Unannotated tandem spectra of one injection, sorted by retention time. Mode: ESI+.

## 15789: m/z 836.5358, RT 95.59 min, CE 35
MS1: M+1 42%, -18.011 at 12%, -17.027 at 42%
{313.3074, 54}|{335.2619, 42}|{541.2748, 30}|{563.2924, 26}|{573.4390, 85}|{591.2770, 80}|{783.4512, 19}|{801.3644, 43}|{818.5834, 24}|{819.2979, 100}.

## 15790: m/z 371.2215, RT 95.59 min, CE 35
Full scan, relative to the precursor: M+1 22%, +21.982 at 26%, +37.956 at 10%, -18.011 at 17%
{118.9486, 22}|{183.1444, 26}|{211.2094, 30}|{221.1630, 15}|{261.2208, 18}|{325.1485, 20}|{327.1933, 18}|{343.2912, 51}|{352.7757, 46}|{355.2513, 100}.

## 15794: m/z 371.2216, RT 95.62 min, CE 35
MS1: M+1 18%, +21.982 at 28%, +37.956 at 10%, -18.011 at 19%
{155.8654, 22}|{159.0836, 23}|{215.0273, 19}|{220.8447, 35}|{270.8275, 23}|{324.9412, 32}|{327.0970, 25}|{352.8889, 100}|{355.0725, 75}|{357.3105, 28}.

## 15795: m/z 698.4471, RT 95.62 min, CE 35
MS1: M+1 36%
{203.2594, 53}|{302.1838, 34}|{312.1617, 28}|{420.8860, 33}|{483.4423, 28}|{503.5562, 64}|{510.0553, 42}|{595.2225, 48}|{665.3311, 34}|{682.5150, 100}.

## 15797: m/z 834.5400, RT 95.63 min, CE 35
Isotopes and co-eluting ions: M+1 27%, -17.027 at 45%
{313.3669, 44}|{335.3752, 32}|{539.3346, 41}|{561.1759, 24}|{573.4768, 100}|{591.2908, 91}|{781.3629, 16}|{799.2586, 47}|{816.7907, 28}|{817.4117, 99}.

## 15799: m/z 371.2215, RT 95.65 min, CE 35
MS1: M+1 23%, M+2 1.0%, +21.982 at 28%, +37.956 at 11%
{165.0271, 22}|{189.0116, 10}|{229.1144, 9}|{271.2210, 9}|{283.0633, 11}|{327.2573, 14}|{352.6869, 49}|{353.3519, 100}|{354.3511, 15}|{355.1943, 20}.

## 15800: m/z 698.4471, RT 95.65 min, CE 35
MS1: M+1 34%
{469.0333, 26}|{485.1199, 36}|{502.4133, 34}|{503.4715, 100}|{642.5596, 27}|{647.3284, 79}|{651.1694, 21}|{665.1658, 83}|{682.3992, 69}|{683.3618, 59}.

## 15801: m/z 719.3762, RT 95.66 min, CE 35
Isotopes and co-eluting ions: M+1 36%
{320.3478, 21}|{469.1594, 42}|{492.8953, 29}|{507.3286, 100}|{577.4974, 94}|{583.1617, 24}|{584.4241, 31}|{675.5467, 19}|{700.3954, 33}|{701.5432, 30}.

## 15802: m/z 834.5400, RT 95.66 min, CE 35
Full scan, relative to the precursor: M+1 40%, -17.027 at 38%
{313.3336, 53}|{335.3689, 38}|{539.2964, 29}|{561.3219, 30}|{573.4494, 82}|{591.2769, 72}|{745.3763, 10}|{781.5186, 13}|{799.4692, 25}|{817.2582, 100}.

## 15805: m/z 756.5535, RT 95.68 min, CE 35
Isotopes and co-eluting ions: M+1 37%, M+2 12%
{369.2117, 14}|{478.3915, 57}|{496.5044, 53}|{500.4576, 100}|{591.2802, 19}|{615.5014, 27}|{643.4581, 50}|{644.4335, 64}|{653.3223, 15}|{739.3323, 18}.

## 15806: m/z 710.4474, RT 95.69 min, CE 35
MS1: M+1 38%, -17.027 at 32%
{284.2285, 50}|{584.9971, 69}|{598.5460, 54}|{633.9077, 86}|{650.0024, 100}|{652.4799, 44}|{674.3385, 50}|{675.2471, 98}|{679.5508, 59}|{692.6515, 60}.

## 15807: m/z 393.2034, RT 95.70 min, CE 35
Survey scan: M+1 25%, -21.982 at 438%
{190.1287, 6}|{203.0984, 9}|{226.1391, 6}|{264.2950, 16}|{295.1611, 9}|{347.3525, 4}|{360.1635, 4}|{375.1255, 56}|{377.6543, 6}|{378.2557, 100}.

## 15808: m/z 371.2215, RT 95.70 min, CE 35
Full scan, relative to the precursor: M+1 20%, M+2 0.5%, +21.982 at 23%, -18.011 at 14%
{258.1551, 4}|{265.0371, 3}|{283.2272, 8}|{311.9074, 13}|{313.2256, 4}|{327.1763, 11}|{327.8275, 6}|{336.2001, 5}|{354.3968, 100}|{355.2411, 17}.

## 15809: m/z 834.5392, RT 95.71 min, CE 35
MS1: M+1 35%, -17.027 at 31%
{261.2035, 11}|{313.3751, 61}|{335.3879, 42}|{539.3035, 44}|{561.2812, 24}|{573.4777, 77}|{590.8889, 22}|{591.4925, 61}|{799.4611, 38}|{817.3411, 100}.

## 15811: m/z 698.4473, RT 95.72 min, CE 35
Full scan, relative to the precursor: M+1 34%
{307.3140, 4}|{409.3719, 3}|{483.4778, 5}|{501.3842, 100}|{599.5025, 3}|{600.5355, 2}|{627.3732, 3}|{645.3866, 44}|{662.3576, 2}|{663.3234, 11}.

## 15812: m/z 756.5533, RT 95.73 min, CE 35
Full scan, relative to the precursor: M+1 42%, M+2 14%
{471.2720, 28}|{478.2368, 100}|{496.4632, 71}|{500.4228, 82}|{615.7327, 28}|{643.5278, 75}|{644.4988, 63}|{695.2800, 49}|{724.5595, 27}|{733.3085, 24}.

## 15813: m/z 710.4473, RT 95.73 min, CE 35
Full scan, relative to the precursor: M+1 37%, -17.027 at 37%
{321.1639, 44}|{460.3403, 38}|{591.6713, 58}|{597.6572, 91}|{598.6257, 63}|{622.5944, 36}|{642.8499, 48}|{664.7410, 43}|{691.8388, 51}|{692.6578, 100}.

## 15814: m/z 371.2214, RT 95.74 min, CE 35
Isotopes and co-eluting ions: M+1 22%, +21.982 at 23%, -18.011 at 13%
{204.2530, 3}|{220.9284, 3}|{245.9958, 3}|{254.7441, 3}|{273.0614, 3}|{283.2434, 11}|{298.2323, 4}|{354.2915, 100}|{355.2762, 16}|{356.3014, 3}.

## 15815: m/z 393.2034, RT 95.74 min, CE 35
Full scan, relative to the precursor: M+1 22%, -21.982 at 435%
{190.0699, 4}|{203.0928, 4}|{226.0898, 9}|{264.1960, 6}|{295.2698, 4}|{335.2094, 4}|{365.2216, 4}|{374.7181, 6}|{375.3355, 29}|{378.2316, 100}.

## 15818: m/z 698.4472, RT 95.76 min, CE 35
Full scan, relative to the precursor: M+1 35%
{307.3310, 3}|{409.4109, 3}|{483.4629, 7}|{501.4225, 100}|{519.3735, 3}|{599.5623, 4}|{600.6524, 2}|{627.5225, 4}|{645.3861, 41}|{663.1205, 13}.

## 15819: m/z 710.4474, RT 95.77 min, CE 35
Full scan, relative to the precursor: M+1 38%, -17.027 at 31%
{467.6573, 17}|{578.5411, 30}|{597.5098, 29}|{616.9847, 22}|{647.0455, 18}|{649.0751, 16}|{664.4210, 15}|{675.1270, 55}|{691.5206, 16}|{692.6123, 100}.

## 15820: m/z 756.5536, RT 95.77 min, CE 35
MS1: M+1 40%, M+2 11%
{478.4481, 37}|{496.3113, 100}|{500.4089, 47}|{518.2055, 24}|{573.3306, 21}|{583.4029, 19}|{599.4228, 21}|{643.5845, 77}|{644.5848, 48}|{739.5710, 19}.

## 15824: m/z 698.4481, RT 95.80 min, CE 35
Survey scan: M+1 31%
{307.2347, 4}|{409.3647, 3}|{483.3921, 9}|{501.4102, 100}|{519.3123, 4}|{599.5305, 9}|{627.3478, 5}|{645.3681, 44}|{663.1212, 17}|{680.4512, 3}.

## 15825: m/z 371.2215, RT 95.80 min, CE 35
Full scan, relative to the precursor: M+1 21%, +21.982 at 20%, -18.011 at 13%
{165.0058, 46}|{166.0027, 20}|{190.9838, 26}|{206.2075, 23}|{255.1277, 22}|{272.0701, 51}|{283.2444, 26}|{312.3643, 20}|{336.2835, 30}|{353.7406, 100}.

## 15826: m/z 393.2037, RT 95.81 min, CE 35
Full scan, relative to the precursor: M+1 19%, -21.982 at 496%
{190.0805, 4}|{203.1096, 6}|{226.1335, 7}|{264.2884, 6}|{295.1989, 5}|{309.2847, 3}|{360.2149, 4}|{365.3043, 6}|{375.2589, 28}|{378.1372, 100}.

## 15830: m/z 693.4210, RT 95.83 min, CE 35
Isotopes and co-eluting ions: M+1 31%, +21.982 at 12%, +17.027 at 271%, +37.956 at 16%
{253.2110, 32}|{343.3585, 37}|{499.3894, 30}|{520.2926, 56}|{521.3766, 43}|{573.5293, 42}|{595.5073, 57}|{618.9803, 34}|{674.5571, 96}|{675.4807, 100}.

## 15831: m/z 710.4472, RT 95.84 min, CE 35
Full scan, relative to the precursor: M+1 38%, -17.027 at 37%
{310.7527, 17}|{458.9684, 12}|{569.6527, 12}|{581.0389, 12}|{599.6945, 100}|{607.5106, 14}|{633.4053, 10}|{679.2330, 11}|{692.8577, 11}|{694.4717, 11}.

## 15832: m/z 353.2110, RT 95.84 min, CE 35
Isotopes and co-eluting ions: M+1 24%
{149.0293, 14}|{163.1217, 19}|{191.1555, 23}|{203.1445, 75}|{253.2146, 32}|{255.1165, 100}|{269.1407, 37}|{271.1960, 29}|{297.1334, 18}|{335.1651, 61}.

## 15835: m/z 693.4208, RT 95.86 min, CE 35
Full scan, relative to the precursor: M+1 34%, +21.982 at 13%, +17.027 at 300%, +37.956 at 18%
{507.7845, 24}|{520.4830, 37}|{521.6961, 27}|{531.6412, 26}|{535.3095, 26}|{595.3881, 84}|{632.7463, 58}|{647.6553, 38}|{657.4226, 54}|{675.3957, 100}.

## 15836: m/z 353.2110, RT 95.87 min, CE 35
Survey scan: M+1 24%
{149.0632, 13}|{163.0226, 15}|{191.0648, 23}|{203.1175, 82}|{253.1399, 37}|{255.1529, 100}|{269.2268, 39}|{271.1852, 27}|{297.1465, 18}|{335.2068, 57}.

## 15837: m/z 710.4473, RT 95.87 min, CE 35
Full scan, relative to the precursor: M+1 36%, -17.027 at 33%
{412.1443, 10}|{423.2815, 12}|{495.4378, 16}|{527.4940, 10}|{576.8085, 11}|{580.9846, 13}|{599.4354, 100}|{600.0646, 13}|{651.4693, 12}|{693.4644, 35}.

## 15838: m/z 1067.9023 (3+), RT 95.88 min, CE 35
{623.4856, 42}|{835.5044, 50}|{884.9674, 60}|{934.4438, 67}|{999.7285, 50}|{1015.1370, 59}|{1017.2202, 100}|{1084.0861, 66}|{1199.4937, 36}|{1221.0726, 86}.

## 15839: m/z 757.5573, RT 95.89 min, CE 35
{478.2872, 64}|{479.2656, 21}|{496.3982, 83}|{500.4625, 100}|{501.4450, 35}|{518.4991, 41}|{549.2315, 34}|{584.5453, 34}|{607.2884, 21}|{739.9965, 36}.

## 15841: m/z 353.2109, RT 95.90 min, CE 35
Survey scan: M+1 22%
{151.1065, 13}|{163.0034, 17}|{191.0662, 14}|{203.1412, 94}|{253.2241, 34}|{255.1106, 100}|{269.1161, 35}|{271.2458, 29}|{297.1639, 22}|{335.2609, 55}.

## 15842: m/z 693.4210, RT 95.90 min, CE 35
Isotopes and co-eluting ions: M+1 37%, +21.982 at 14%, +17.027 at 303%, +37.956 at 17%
{419.4978, 21}|{469.4892, 20}|{519.4797, 43}|{559.5047, 29}|{595.3830, 24}|{633.0851, 22}|{647.5145, 36}|{674.4801, 25}|{675.4102, 100}|{676.1483, 25}.

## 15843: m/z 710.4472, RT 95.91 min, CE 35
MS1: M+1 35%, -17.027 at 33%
{351.1270, 23}|{403.1467, 12}|{477.3771, 13}|{585.5704, 19}|{597.4921, 14}|{599.6630, 100}|{651.7883, 12}|{679.4695, 16}|{680.2753, 12}|{693.0309, 13}.

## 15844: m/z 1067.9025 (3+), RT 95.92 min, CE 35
{742.6270, 81}|{774.4934, 56}|{954.0330, 54}|{989.3401, 52}|{1000.1937, 57}|{1015.1873, 58}|{1048.3018, 73}|{1092.7458, 73}|{1221.4332, 100}|{1356.2266, 56}.

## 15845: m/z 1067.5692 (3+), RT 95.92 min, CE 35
{513.3448, 47}|{643.4417, 57}|{875.9579, 69}|{963.2341, 48}|{1017.4341, 45}|{1082.3555, 58}|{1083.6517, 78}|{1127.9725, 100}|{1255.9829, 49}|{1532.0348, 78}.

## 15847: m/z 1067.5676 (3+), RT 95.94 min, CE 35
{643.3098, 69}|{675.6639, 100}|{758.4884, 50}|{885.1757, 75}|{895.3590, 49}|{1001.0406, 92}|{1087.5077, 43}|{1212.6228, 55}|{1220.8799, 98}|{1384.7926, 46}.

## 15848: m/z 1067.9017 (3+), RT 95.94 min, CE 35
{643.3621, 36}|{835.2355, 35}|{1000.1036, 55}|{1015.4480, 42}|{1017.5718, 49}|{1049.1064, 34}|{1201.1956, 44}|{1220.6272, 100}|{1256.4905, 63}|{1332.4186, 65}.

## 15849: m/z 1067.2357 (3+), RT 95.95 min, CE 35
{468.3308, 32}|{633.4852, 22}|{765.1312, 38}|{837.1838, 22}|{904.2830, 35}|{955.9618, 44}|{1091.6255, 100}|{1141.6074, 40}|{1462.2754, 30}|{1593.9410, 24}.

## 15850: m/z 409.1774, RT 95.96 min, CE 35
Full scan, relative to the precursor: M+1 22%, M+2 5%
{123.1253, 9}|{155.9933, 7}|{158.0513, 8}|{197.0673, 8}|{307.3114, 9}|{340.3201, 7}|{349.2860, 22}|{351.0969, 12}|{390.3516, 100}|{391.3069, 65}.

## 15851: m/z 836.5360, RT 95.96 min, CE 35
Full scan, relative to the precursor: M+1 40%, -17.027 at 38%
{313.3378, 66}|{335.3289, 42}|{541.2224, 39}|{563.3192, 37}|{573.5329, 100}|{591.3586, 88}|{783.3970, 23}|{801.3521, 53}|{818.7318, 19}|{819.3747, 97}.

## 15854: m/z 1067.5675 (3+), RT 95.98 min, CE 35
{675.3545, 48}|{770.0147, 61}|{835.2415, 100}|{918.7346, 70}|{1049.6409, 58}|{1073.9310, 53}|{1093.0693, 63}|{1221.6045, 88}|{1257.0044, 52}|{1262.3513, 64}.

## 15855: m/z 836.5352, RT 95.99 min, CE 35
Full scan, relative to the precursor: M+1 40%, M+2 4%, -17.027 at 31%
{261.2615, 11}|{313.3718, 44}|{335.3088, 24}|{541.2996, 30}|{563.4387, 19}|{573.4655, 54}|{591.2437, 59}|{783.4505, 10}|{801.4059, 30}|{819.1585, 100}.

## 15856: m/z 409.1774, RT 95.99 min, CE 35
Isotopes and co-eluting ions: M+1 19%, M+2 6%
{122.8606, 11}|{299.1025, 6}|{350.2159, 10}|{351.3473, 5}|{364.3548, 6}|{372.2024, 6}|{377.2212, 6}|{381.2450, 5}|{390.2896, 100}|{391.2411, 49}.

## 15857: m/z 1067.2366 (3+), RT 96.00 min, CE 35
{321.3245, 33}|{496.5444, 100}|{669.0694, 42}|{960.2164, 49}|{1004.3679, 40}|{1016.0820, 90}|{1017.0601, 60}|{1026.1147, 56}|{1129.4369, 56}|{1203.9147, 49}.

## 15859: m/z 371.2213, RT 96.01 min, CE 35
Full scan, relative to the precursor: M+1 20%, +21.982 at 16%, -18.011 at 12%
{149.1273, 12}|{151.1027, 7}|{164.9807, 28}|{191.1092, 7}|{203.2346, 11}|{253.2560, 9}|{269.2952, 7}|{271.1824, 12}|{297.1552, 11}|{353.1533, 100}.

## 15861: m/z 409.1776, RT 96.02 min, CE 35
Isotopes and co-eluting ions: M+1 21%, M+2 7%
{266.9300, 7}|{289.1873, 5}|{297.3102, 4}|{307.2937, 5}|{333.3932, 5}|{350.3759, 7}|{352.8542, 10}|{362.3790, 5}|{390.3992, 100}|{391.3984, 37}.

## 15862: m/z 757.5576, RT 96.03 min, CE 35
{479.0924, 35}|{496.2324, 80}|{497.1032, 24}|{500.3251, 100}|{548.0800, 27}|{573.4908, 39}|{616.4882, 35}|{644.4526, 30}|{668.7806, 25}|{711.4560, 44}.

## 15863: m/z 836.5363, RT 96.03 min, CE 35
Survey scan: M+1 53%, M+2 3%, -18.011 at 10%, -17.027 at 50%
{261.2554, 17}|{313.3530, 72}|{335.3615, 40}|{541.3812, 43}|{563.2893, 34}|{573.5049, 100}|{591.3768, 76}|{783.3564, 17}|{801.3768, 45}|{819.3000, 99}.

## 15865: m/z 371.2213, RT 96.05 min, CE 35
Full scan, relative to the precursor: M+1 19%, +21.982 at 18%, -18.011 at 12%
{149.1551, 12}|{165.0604, 23}|{191.1073, 10}|{203.0718, 11}|{205.2242, 9}|{221.1104, 9}|{253.1116, 9}|{255.2006, 16}|{271.1453, 21}|{353.1742, 100}.

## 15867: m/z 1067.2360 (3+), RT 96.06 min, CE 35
{496.2952, 25}|{835.7676, 57}|{885.0428, 32}|{898.2094, 100}|{925.3368, 26}|{932.3164, 21}|{1023.8484, 22}|{1024.7002, 23}|{1048.8832, 37}|{1201.6035, 24}.

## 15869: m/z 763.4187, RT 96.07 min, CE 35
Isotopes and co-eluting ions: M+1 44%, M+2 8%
{377.1068, 34}|{443.1738, 41}|{463.4636, 38}|{513.4045, 45}|{533.5376, 54}|{557.5390, 67}|{577.7654, 100}|{646.0173, 69}|{727.6548, 54}|{745.5013, 75}.

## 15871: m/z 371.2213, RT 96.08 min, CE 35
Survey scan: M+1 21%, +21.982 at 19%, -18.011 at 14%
{149.0203, 13}|{151.0009, 8}|{165.1106, 34}|{191.2033, 14}|{203.2117, 10}|{253.1634, 16}|{254.9827, 8}|{269.2481, 9}|{271.3077, 15}|{353.3464, 100}.

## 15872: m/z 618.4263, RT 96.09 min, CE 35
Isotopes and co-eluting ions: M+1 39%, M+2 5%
{225.1934, 12}|{233.1472, 16}|{237.0471, 9}|{265.2975, 10}|{383.3887, 10}|{414.3491, 20}|{431.4216, 12}|{490.4333, 12}|{582.4600, 63}|{600.3342, 100}.

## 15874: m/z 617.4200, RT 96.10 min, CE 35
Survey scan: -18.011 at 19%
{223.1411, 8}|{225.1391, 9}|{275.0012, 9}|{377.3965, 6}|{391.3905, 7}|{431.1267, 22}|{557.6326, 9}|{559.3670, 10}|{581.3705, 13}|{599.3609, 100}.

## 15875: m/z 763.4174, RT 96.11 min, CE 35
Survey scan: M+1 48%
{335.2890, 58}|{483.3817, 63}|{629.0511, 48}|{632.6536, 50}|{647.4742, 73}|{649.4520, 65}|{703.1555, 46}|{705.3856, 100}|{717.4272, 74}|{727.1323, 53}.

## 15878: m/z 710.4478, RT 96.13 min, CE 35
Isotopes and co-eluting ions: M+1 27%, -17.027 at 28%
{472.5447, 42}|{562.5540, 34}|{597.5601, 100}|{598.3953, 80}|{643.0093, 38}|{649.5895, 32}|{675.4830, 55}|{691.6400, 34}|{692.5165, 46}|{693.3231, 34}.

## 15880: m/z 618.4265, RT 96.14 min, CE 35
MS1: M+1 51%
{221.1812, 26}|{223.1786, 21}|{225.2614, 18}|{255.0779, 27}|{383.3114, 32}|{432.4143, 28}|{490.2157, 38}|{582.3629, 91}|{599.9222, 39}|{600.5660, 100}.

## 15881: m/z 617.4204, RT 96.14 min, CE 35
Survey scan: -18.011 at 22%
{207.2267, 7}|{221.0040, 8}|{223.0283, 8}|{377.2489, 11}|{391.2524, 10}|{431.4317, 16}|{541.3887, 7}|{559.3951, 18}|{581.4938, 13}|{599.4757, 100}.

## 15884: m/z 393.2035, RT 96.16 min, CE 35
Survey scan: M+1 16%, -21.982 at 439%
{189.0971, 3}|{190.1141, 3}|{203.2043, 4}|{226.0858, 5}|{295.2331, 3}|{309.2579, 4}|{365.3694, 3}|{375.2296, 35}|{376.1956, 4}|{378.1308, 100}.

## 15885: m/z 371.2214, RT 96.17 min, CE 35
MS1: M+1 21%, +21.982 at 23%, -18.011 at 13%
{165.0670, 14}|{172.0977, 4}|{203.1448, 7}|{271.3223, 4}|{272.1884, 7}|{283.1964, 11}|{312.2490, 8}|{330.3774, 6}|{354.3446, 100}|{355.2350, 6}.

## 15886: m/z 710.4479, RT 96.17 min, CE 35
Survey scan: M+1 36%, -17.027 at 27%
{392.6867, 83}|{487.4674, 68}|{576.5941, 76}|{623.4613, 93}|{650.5010, 100}|{652.5908, 85}|{664.6746, 76}|{675.0206, 74}|{679.5786, 63}|{693.0754, 75}.

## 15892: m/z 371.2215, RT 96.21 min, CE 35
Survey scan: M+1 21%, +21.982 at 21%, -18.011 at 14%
{165.8127, 7}|{204.2316, 8}|{254.0171, 9}|{283.2559, 12}|{309.2260, 6}|{311.7598, 6}|{326.3124, 6}|{354.2296, 100}|{354.9694, 6}|{356.3050, 7}.

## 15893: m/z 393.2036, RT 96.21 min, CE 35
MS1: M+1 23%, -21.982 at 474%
{134.1405, 2}|{190.1701, 2}|{203.1466, 6}|{226.0656, 14}|{295.2081, 5}|{310.3163, 2}|{335.2443, 4}|{347.2045, 3}|{375.1864, 38}|{378.2663, 100}.

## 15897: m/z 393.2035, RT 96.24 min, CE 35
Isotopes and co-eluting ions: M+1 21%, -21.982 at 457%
{190.0415, 10}|{203.0805, 7}|{226.1008, 8}|{295.0617, 4}|{309.1142, 5}|{349.2577, 5}|{365.3740, 7}|{374.2995, 3}|{375.2158, 44}|{378.1948, 100}.

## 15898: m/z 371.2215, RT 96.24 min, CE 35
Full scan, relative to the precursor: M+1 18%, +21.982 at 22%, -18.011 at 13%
{112.9403, 3}|{198.0967, 4}|{271.1016, 4}|{272.1692, 8}|{283.2866, 15}|{295.3616, 4}|{329.0239, 4}|{336.2414, 9}|{354.2812, 100}|{355.7884, 15}.

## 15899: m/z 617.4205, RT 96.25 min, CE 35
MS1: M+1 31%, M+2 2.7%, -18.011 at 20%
{235.1590, 4}|{245.0608, 5}|{331.3216, 6}|{391.2949, 8}|{431.3817, 16}|{525.3479, 6}|{559.5555, 10}|{575.6122, 6}|{581.4937, 15}|{599.5128, 100}.

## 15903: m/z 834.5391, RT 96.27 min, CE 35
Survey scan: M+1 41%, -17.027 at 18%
{261.9095, 12}|{317.3704, 8}|{335.3463, 30}|{539.3593, 29}|{561.3585, 22}|{573.5362, 82}|{591.3552, 51}|{781.2726, 13}|{799.3543, 32}|{817.2123, 100}.

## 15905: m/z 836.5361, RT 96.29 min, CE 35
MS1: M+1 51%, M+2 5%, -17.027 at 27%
{313.3005, 38}|{314.3751, 33}|{335.2400, 31}|{574.5726, 60}|{591.5708, 30}|{592.4648, 61}|{784.3755, 29}|{802.3721, 54}|{819.6955, 43}|{820.3176, 100}.

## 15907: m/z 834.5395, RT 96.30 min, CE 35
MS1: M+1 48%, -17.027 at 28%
{335.2780, 66}|{465.1702, 19}|{539.2873, 52}|{561.3237, 40}|{573.5825, 95}|{591.1995, 100}|{781.2988, 23}|{799.3969, 67}|{816.9162, 67}|{817.5266, 86}.

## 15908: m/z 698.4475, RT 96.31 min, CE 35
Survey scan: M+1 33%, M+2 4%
{409.3322, 8}|{483.5357, 8}|{501.3858, 100}|{579.4775, 2}|{599.5912, 6}|{600.4734, 11}|{627.5729, 2}|{645.4894, 41}|{663.1937, 18}|{680.0850, 5}.

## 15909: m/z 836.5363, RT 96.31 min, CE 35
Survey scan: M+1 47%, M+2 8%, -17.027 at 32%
{313.2790, 44}|{314.2758, 30}|{336.3522, 22}|{541.0928, 19}|{542.2432, 19}|{574.4827, 83}|{592.4064, 53}|{784.4968, 17}|{802.5259, 36}|{820.3016, 100}.

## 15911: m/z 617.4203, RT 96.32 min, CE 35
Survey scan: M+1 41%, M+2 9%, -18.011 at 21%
{209.1571, 10}|{221.1463, 13}|{263.0988, 10}|{431.6505, 13}|{432.3645, 15}|{490.4529, 8}|{524.4918, 9}|{582.4327, 34}|{599.6124, 9}|{600.3791, 100}.

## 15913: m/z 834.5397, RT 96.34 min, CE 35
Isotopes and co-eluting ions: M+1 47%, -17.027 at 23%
{261.2973, 12}|{313.3447, 50}|{335.3022, 36}|{539.1888, 31}|{561.3839, 26}|{573.4180, 85}|{591.2841, 78}|{781.4634, 16}|{799.5164, 49}|{817.3563, 100}.

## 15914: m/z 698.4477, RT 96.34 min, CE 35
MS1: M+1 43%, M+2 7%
{379.2170, 3}|{455.4506, 4}|{483.3347, 9}|{501.4541, 100}|{535.5135, 5}|{599.4836, 7}|{600.5827, 14}|{645.3516, 47}|{663.1628, 25}|{680.5729, 7}.

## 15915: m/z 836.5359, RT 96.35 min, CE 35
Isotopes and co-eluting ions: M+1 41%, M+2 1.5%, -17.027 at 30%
{314.3839, 23}|{335.3612, 21}|{541.2880, 20}|{542.3588, 19}|{573.6099, 18}|{574.5628, 66}|{591.4359, 33}|{592.4330, 63}|{802.4620, 44}|{820.3085, 100}.

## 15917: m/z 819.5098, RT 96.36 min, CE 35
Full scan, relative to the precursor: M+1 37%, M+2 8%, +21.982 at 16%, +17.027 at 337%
{261.2489, 12}|{335.3524, 16}|{353.2612, 7}|{541.3753, 28}|{563.3347, 19}|{573.3701, 35}|{591.3525, 100}|{747.2657, 9}|{783.3786, 10}|{801.4090, 60}.

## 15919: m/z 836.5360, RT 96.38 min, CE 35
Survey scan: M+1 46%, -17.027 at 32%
{262.0585, 19}|{313.2704, 53}|{335.2738, 38}|{541.2731, 35}|{563.3583, 32}|{573.4217, 78}|{591.2709, 82}|{783.3129, 16}|{801.4302, 50}|{819.3596, 100}.

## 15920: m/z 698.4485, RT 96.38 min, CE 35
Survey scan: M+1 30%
{409.4514, 5}|{465.4059, 5}|{501.3434, 100}|{519.4914, 8}|{599.6730, 16}|{600.7452, 9}|{627.3334, 6}|{645.4277, 73}|{663.1099, 18}|{681.0513, 7}.

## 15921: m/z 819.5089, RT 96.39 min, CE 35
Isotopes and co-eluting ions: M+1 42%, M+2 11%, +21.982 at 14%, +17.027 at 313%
{261.2560, 12}|{313.2685, 32}|{335.3651, 17}|{541.3726, 19}|{563.4066, 26}|{573.4326, 35}|{591.3630, 100}|{765.3334, 13}|{783.4744, 15}|{801.4982, 51}.

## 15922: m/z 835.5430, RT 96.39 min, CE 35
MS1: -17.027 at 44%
{313.3649, 34}|{336.3661, 21}|{540.3572, 31}|{573.5268, 21}|{574.5782, 80}|{591.2340, 25}|{592.3895, 59}|{782.5333, 18}|{800.4810, 50}|{818.3342, 100}.

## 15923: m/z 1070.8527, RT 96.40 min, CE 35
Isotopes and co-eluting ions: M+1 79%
{419.2938, 16}|{478.3709, 2}|{496.3875, 100}|{497.3342, 7}|{498.4960, 3}.

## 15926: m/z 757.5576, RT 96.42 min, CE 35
{478.2099, 74}|{496.3546, 100}|{497.3167, 64}|{500.4660, 96}|{501.5809, 28}|{616.2590, 50}|{644.6546, 44}|{645.6422, 44}|{699.4222, 31}|{738.9375, 23}.

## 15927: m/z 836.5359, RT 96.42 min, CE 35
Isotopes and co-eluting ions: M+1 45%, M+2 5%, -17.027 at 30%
{262.1055, 22}|{313.3661, 53}|{335.3073, 34}|{541.2479, 31}|{563.3193, 35}|{573.4238, 100}|{591.2606, 91}|{783.4202, 20}|{801.4239, 53}|{819.3204, 97}.

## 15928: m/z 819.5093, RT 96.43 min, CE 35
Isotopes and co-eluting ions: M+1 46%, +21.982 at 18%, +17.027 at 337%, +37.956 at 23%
{313.2278, 26}|{317.2122, 9}|{335.2067, 16}|{541.2199, 30}|{562.9269, 14}|{573.5529, 35}|{591.3666, 100}|{747.3508, 17}|{783.4420, 10}|{801.4874, 53}.

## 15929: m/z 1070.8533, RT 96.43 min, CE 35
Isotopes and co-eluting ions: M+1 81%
{403.4351, 2}|{419.3432, 16}|{478.3098, 1}|{496.3517, 100}|{497.4182, 8}|{498.4688, 3}.

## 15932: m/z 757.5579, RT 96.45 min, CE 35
{383.3316, 14}|{478.4859, 20}|{479.4706, 22}|{496.4066, 69}|{497.5034, 40}|{500.2814, 100}|{501.2783, 18}|{644.4056, 23}|{645.6773, 15}|{739.4296, 24}.

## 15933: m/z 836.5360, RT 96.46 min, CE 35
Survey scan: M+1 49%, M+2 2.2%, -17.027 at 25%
{313.2726, 64}|{335.2439, 42}|{541.2996, 43}|{563.1924, 32}|{573.4485, 93}|{591.3321, 77}|{747.2654, 13}|{801.3713, 58}|{818.6661, 32}|{819.2900, 100}.

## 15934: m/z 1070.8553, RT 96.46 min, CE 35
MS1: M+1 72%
{403.2883, 2}|{419.3186, 14}|{420.2324, 2}|{478.4575, 1}|{496.3834, 100}|{497.4711, 8}|{498.3834, 2}.

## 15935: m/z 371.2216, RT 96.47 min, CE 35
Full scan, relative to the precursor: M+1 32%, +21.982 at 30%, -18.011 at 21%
{137.0508, 11}|{166.8822, 8}|{202.8196, 9}|{220.1604, 10}|{253.2559, 16}|{264.2018, 11}|{294.7283, 22}|{310.7624, 14}|{353.3208, 100}|{354.9693, 64}.

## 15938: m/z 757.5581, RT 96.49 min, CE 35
{478.3660, 100}|{496.3967, 68}|{497.5488, 18}|{500.4285, 84}|{615.4096, 20}|{616.2266, 22}|{645.4189, 30}|{697.6734, 26}|{698.4147, 21}|{702.7093, 14}.

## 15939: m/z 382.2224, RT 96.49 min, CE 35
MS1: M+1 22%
{148.0440, 8}|{198.0898, 8}|{214.2381, 32}|{257.9571, 9}|{302.3702, 10}|{315.3260, 12}|{340.0761, 31}|{364.2789, 100}|{365.1499, 14}|{367.1169, 9}.

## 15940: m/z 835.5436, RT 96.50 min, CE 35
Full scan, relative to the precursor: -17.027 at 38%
{313.3025, 25}|{314.2844, 22}|{335.3721, 11}|{336.3429, 12}|{539.3040, 14}|{540.3138, 12}|{574.4797, 59}|{592.3893, 57}|{800.4713, 38}|{818.1356, 100}.

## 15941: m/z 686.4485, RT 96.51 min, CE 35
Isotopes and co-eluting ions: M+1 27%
{335.2864, 6}|{417.0743, 7}|{471.2876, 10}|{489.4499, 100}|{507.3995, 32}|{633.4048, 35}|{651.5581, 9}|{667.8475, 9}|{668.9091, 12}|{670.7165, 6}.

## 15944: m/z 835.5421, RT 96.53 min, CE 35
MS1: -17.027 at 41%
{313.2337, 16}|{314.3679, 25}|{335.3190, 15}|{539.2476, 20}|{561.3160, 28}|{574.5647, 61}|{591.5362, 29}|{592.3854, 68}|{800.4643, 38}|{818.1429, 100}.

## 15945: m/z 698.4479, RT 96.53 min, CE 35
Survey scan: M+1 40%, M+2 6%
{439.2995, 10}|{491.3322, 10}|{502.5042, 100}|{520.3700, 10}|{628.2704, 11}|{646.2790, 67}|{663.9434, 12}|{664.5869, 10}|{680.8477, 21}|{681.6292, 15}.

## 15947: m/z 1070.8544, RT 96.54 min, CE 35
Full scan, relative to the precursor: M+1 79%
{419.3405, 16}|{420.4842, 7}|{478.3865, 2}|{496.3608, 100}|{497.3774, 53}|{498.4684, 2}.

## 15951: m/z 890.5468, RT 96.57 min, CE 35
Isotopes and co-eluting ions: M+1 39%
{531.2771, 100}|{555.3348, 21}|{675.3207, 63}|{693.2586, 43}|{742.1714, 21}|{754.2915, 23}|{771.8208, 29}|{799.6756, 26}|{832.6432, 23}|{872.4568, 37}.

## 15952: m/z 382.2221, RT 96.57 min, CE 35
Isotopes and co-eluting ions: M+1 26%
{136.0171, 33}|{147.1048, 29}|{247.2502, 32}|{248.2118, 67}|{262.9719, 31}|{306.8415, 37}|{324.1744, 77}|{347.0394, 25}|{364.1406, 100}|{365.4075, 34}.

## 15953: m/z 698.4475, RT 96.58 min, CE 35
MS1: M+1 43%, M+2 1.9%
{321.3602, 9}|{461.3007, 12}|{484.3754, 21}|{501.3929, 28}|{502.4872, 100}|{594.5189, 11}|{646.3538, 58}|{664.2496, 37}|{680.5792, 10}|{681.4742, 33}.

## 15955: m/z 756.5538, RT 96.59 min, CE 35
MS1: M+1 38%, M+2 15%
{419.0435, 20}|{473.2770, 14}|{478.2951, 39}|{496.2805, 50}|{500.2697, 100}|{615.3964, 70}|{643.5316, 40}|{644.4972, 45}|{693.8370, 14}|{724.3773, 13}.

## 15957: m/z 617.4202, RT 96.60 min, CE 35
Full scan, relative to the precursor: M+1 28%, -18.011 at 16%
{209.1877, 10}|{221.0619, 20}|{263.0738, 13}|{287.2308, 8}|{391.3316, 10}|{431.3268, 20}|{525.3769, 8}|{559.5589, 11}|{581.6123, 16}|{599.3953, 100}.

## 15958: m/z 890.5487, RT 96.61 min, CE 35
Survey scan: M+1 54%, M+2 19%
{513.4696, 52}|{531.5405, 63}|{639.4362, 38}|{674.2706, 28}|{675.3264, 100}|{696.1015, 51}|{830.2159, 39}|{837.3747, 41}|{854.5284, 46}|{872.7029, 33}.

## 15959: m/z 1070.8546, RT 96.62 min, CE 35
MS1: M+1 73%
{403.2098, 1}|{419.3877, 15}|{420.3174, 5}|{437.2610, 1}|{496.4168, 100}|{497.4114, 37}|{498.4624, 3}.

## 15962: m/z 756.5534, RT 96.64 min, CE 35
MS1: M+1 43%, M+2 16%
{478.3494, 56}|{496.4283, 86}|{500.5038, 70}|{615.4156, 100}|{643.4551, 51}|{644.5588, 47}|{695.6295, 12}|{697.3056, 11}|{724.3990, 21}|{738.2303, 18}.

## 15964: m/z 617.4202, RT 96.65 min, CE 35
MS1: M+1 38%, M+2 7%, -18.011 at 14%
{221.0017, 8}|{225.0764, 9}|{287.1883, 8}|{309.2308, 6}|{379.1996, 7}|{431.2413, 24}|{441.3315, 6}|{559.4903, 7}|{581.4317, 12}|{599.4780, 100}.

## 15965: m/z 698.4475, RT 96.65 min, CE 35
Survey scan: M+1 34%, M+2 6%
{484.2512, 12}|{501.3644, 13}|{502.4029, 100}|{536.4924, 11}|{567.1979, 8}|{645.8923, 21}|{646.5621, 43}|{664.4163, 9}|{681.3054, 9}|{681.9508, 5}.

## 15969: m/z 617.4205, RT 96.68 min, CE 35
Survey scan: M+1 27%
{221.0920, 7}|{305.3613, 6}|{364.4382, 8}|{431.3444, 38}|{497.4174, 7}|{499.4125, 6}|{559.3303, 11}|{575.6010, 8}|{581.4471, 16}|{599.3541, 100}.

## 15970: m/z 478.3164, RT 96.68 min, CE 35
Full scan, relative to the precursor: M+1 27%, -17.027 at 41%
{146.9856, 17}|{181.0361, 19}|{286.0905, 35}|{348.1130, 16}|{435.3232, 17}|{442.4445, 23}|{450.1914, 64}|{460.2811, 100}|{461.2497, 50}|{468.5367, 74}.

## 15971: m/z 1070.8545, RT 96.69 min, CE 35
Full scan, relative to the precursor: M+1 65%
{419.3390, 13}|{420.3789, 5}|{478.4837, 2}|{479.4099, 1}|{496.3521, 100}|{497.4479, 42}|{498.4833, 2}.

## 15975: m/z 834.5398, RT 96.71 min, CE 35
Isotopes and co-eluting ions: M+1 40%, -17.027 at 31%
{262.0904, 20}|{313.3578, 47}|{335.3745, 53}|{539.3005, 33}|{561.3914, 29}|{573.5577, 94}|{591.3964, 67}|{781.4556, 27}|{799.2045, 36}|{817.2479, 100}.

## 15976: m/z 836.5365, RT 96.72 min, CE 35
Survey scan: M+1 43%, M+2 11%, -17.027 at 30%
{313.2187, 31}|{314.2808, 23}|{336.2969, 16}|{573.8355, 16}|{574.5784, 51}|{591.5919, 21}|{592.4504, 62}|{784.4410, 18}|{802.6047, 28}|{820.1819, 100}.

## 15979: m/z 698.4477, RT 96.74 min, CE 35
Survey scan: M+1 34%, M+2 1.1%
{409.3738, 6}|{483.4401, 9}|{501.3814, 100}|{519.3969, 13}|{599.6089, 7}|{600.5316, 5}|{627.5019, 7}|{645.2549, 38}|{663.2061, 9}|{680.6070, 5}.

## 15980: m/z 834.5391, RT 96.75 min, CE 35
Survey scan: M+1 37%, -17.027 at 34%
{262.1358, 15}|{313.3372, 58}|{335.2596, 35}|{539.2838, 27}|{561.1749, 32}|{573.3956, 100}|{591.2883, 87}|{799.2712, 50}|{816.5793, 24}|{817.3641, 84}.

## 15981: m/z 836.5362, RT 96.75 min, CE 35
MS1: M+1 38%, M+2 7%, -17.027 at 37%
{262.1905, 31}|{313.3199, 34}|{335.1834, 31}|{542.1936, 34}|{564.3093, 31}|{574.5666, 77}|{592.2601, 91}|{802.5302, 48}|{819.8107, 28}|{820.4253, 100}.

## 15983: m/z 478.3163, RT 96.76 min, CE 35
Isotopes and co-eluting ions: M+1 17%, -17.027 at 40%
{163.0925, 25}|{207.1653, 69}|{234.1319, 16}|{297.2218, 37}|{353.1060, 30}|{377.1635, 30}|{419.0395, 71}|{420.8424, 41}|{459.3039, 21}|{460.2574, 100}.

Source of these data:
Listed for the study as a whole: Petroselinum crispum, blank sample
Instrument: LTQ-FT (Thermo Fisher Scientific)
Sample: cultivar: Paramount; treatment: greenhouse grown, 34S labeled; organism: Petroselinum crispum
Title: LC-MS analysis of parsley
